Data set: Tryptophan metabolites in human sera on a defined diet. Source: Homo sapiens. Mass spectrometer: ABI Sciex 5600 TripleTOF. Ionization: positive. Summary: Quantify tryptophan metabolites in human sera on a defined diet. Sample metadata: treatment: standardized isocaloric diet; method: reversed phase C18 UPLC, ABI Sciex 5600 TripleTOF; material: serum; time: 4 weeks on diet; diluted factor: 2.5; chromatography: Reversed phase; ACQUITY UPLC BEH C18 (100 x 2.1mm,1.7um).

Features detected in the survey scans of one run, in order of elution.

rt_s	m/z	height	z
1166	133.113	1.7e2	-
1166	103.964	1.5e2	-
1166	125.974	1.4e2	-
1166	91.062	1.4e2	-
1166	363.116	1.4e2	-
1166	147.039	1.3e2	-
1166	97.962	1.3e2	-
1166	199.119	1.2e2	-
1166	151.125	1.1e2	-
1166	235.195	1.1e2	-
1166	99.957	1.1e2	-
1166	395.373	1.1e2	-
1166	97.072	1.1e2	-
1166	153.106	9.0e1	-
1166	140.001	8.6e1	-
1166	107.094	7.5e1	-
1166	111.053	5.8e1	-
1166	125.119	4.1e1	-
1168	55.012	1.8e2	-
1168	157.100	3.5e1	-
1168	60.085	3.2e1	-
1168	62.986	3.0e1	-
1171	313.177	1.4e2	-
1175	85.002	1.7e2	-
1178	201.909	4.0e1	-
1182	146.947	7.5e1	-
1182	88.082	3.3e1	-
1185	122.092	3.7e1	-
1185	124.050	3.2e1	-
1187	153.069	8.6e1	-
1187	215.148	5.5e1	-
1187	116.081	3.0e1	-
1189	88.988	4.0e1	-
1191	225.982	4.0e2	-
1191	151.935	3.8e2	-
1191	167.933	2.3e2	-
1191	131.942	2.3e2	-
1191	133.942	1.9e2	-
1191	313.181	1.2e2	-
1191	95.961	6.6e1	-
